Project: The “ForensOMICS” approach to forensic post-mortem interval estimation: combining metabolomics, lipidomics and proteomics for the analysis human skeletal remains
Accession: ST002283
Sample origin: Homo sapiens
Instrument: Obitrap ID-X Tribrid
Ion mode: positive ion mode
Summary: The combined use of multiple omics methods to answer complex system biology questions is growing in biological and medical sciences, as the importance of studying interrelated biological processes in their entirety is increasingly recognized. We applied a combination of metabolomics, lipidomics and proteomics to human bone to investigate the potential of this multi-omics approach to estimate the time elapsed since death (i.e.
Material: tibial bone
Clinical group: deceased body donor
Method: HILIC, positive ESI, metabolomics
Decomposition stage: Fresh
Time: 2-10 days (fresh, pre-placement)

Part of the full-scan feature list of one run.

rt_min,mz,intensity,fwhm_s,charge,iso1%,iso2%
3.90,309.1525,2.6e5,5,-,-,-
3.90,792.5606,2.3e5,6,-,-,-
3.90,270.1440,2.2e5,6,-,-,-
3.90,778.0437,2.1e5,8,2,63,-
3.90,157.0966,2.0e5,5,-,-,-
3.90,835.5836,2.0e5,16,1,63,-
3.90,857.5961,1.8e5,7,-,-,-
3.90,299.1704,1.6e5,6,-,-,-
3.90,799.5546,1.6e5,16,2,108,-
3.90,455.2604,1.5e5,9,-,-,-
3.90,652.4093,1.5e5,10,-,-,-
3.90,334.2214,1.4e5,3,-,-,-
3.90,901.6225,1.3e5,7,-,-,-
3.90,638.9711,1.3e5,7,-,-,-
3.90,477.2421,1.3e5,5,-,-,-
3.90,108.0803,1.3e5,4,-,-,-
3.90,444.2445,1.2e5,4,-,-,-
3.90,428.2608,1.2e5,5,-,-,-
3.90,696.4354,1.2e5,8,-,-,-
3.90,182.0805,1.2e5,5,-,-,-
3.90,749.0362,1.2e5,3,-,-,-
3.90,640.5338,1.2e5,7,-,-,-
3.90,817.6410,1.2e5,5,-,-,-
3.90,123.0912,1.2e5,16,-,-,-
3.90,843.5803,1.1e5,7,-,-,-
3.90,523.3342,1.1e5,7,-,-,-
3.90,775.9843,1.1e5,4,-,-,-
3.90,887.6068,1.0e5,5,-,-,-
3.90,415.2657,1.0e5,6,-,-,-
3.90,597.7486,1.0e5,3,3,71,-
3.90,177.0765,1.0e5,4,-,-,-
3.90,140.0701,9.7e4,10,-,-,-
3.90,568.7328,9.5e4,14,-,-,-
3.90,583.4083,9.4e4,9,-,-,-
3.90,506.2210,9.2e4,6,-,-,-
3.90,252.1333,8.9e4,6,-,-,-
3.90,448.2164,8.9e4,4,-,-,-
3.90,352.1972,8.8e4,8,-,-,-
3.90,773.6152,8.7e4,6,-,-,-
3.90,365.1795,8.7e4,10,-,-,-
3.90,607.7623,8.5e4,6,-,-,-
3.90,264.1310,8.1e4,4,-,-,-
3.90,304.1281,7.9e4,6,-,-,-
3.90,338.1812,7.7e4,16,-,-,-
3.90,181.0965,7.5e4,15,-,-,-
3.90,666.4203,7.4e4,16,-,-,-
3.90,424.3626,7.3e4,7,-,-,-
3.90,760.4612,7.2e4,7,-,-,-
3.91,125.1069,4.2e5,6,-,-,-
3.91,138.1021,9.3e4,6,-,-,-
3.92,196.1052,1.5e5,5,-,-,-
3.92,248.0998,1.3e5,6,-,-,-
3.92,321.1534,1.1e5,7,-,-,-
3.92,343.1370,1.0e5,5,-,-,-
3.92,114.0909,9.0e4,7,-,-,-
3.93,146.1171,3.2e5,5,-,-,-
3.93,183.0758,3.1e5,6,-,-,-
3.93,185.0914,1.4e5,8,-,-,-
3.93,296.1213,1.4e5,6,-,-,-
3.93,238.0581,8.2e4,5,-,-,-
3.94,174.0868,3.8e5,5,-,-,-
3.94,200.1023,3.1e5,6,-,-,-
3.94,353.1811,1.9e5,17,-,-,-
3.94,182.0918,1.6e5,6,-,-,-
3.94,155.0810,1.5e5,6,-,-,-
3.94,457.2398,1.4e5,6,-,-,-
3.94,337.1475,1.3e5,8,-,-,-
3.94,356.1920,1.1e5,7,-,-,-
3.95,396.2234,3.0e5,6,-,-,-
3.95,344.1921,2.6e5,6,-,-,-
3.95,378.1763,2.2e5,6,1,20,-
3.95,298.1387,2.1e5,6,-,-,-
3.95,418.2055,1.9e5,6,-,-,-
3.95,256.1283,1.7e5,10,-,-,-
3.95,320.1207,1.7e5,6,-,-,-
3.95,418.1690,1.5e5,5,-,-,-
3.95,555.3121,1.0e5,6,-,-,-
3.95,426.1978,9.1e4,9,-,-,-
3.95,298.1751,7.8e4,6,-,-,-
3.95,402.2454,7.3e4,6,-,-,-
3.95,407.1894,7.2e4,10,-,-,-
3.96,361.1086,2.0e5,8,1,16,-
3.96,131.0633,1.8e5,5,-,-,-
3.97,228.1335,3.1e5,7,1,12,-
3.97,201.1591,1.3e5,5,-,-,-
3.97,339.1267,1.3e5,4,-,-,-
3.97,550.1065,1.1e5,5,-,-,-
3.97,264.0947,8.6e4,9,-,-,-
3.98,141.0653,3.4e5,5,-,-,-
3.98,317.1445,2.1e5,5,-,-,-
3.98,121.0392,1.9e5,5,-,-,-
3.98,528.1245,1.6e5,4,-,-,-
3.98,300.1907,1.5e5,5,-,-,-
3.98,341.1811,1.1e5,7,-,-,-
3.99,140.0523,2.7e5,5,-,-,-
3.99,250.1154,2.4e5,5,-,-,-
3.99,436.2157,1.8e5,5,-,-,-
3.99,198.1230,1.6e5,5,-,-,-
3.99,295.1367,1.4e5,5,-,-,-
3.99,280.1261,1.3e5,8,-,-,-
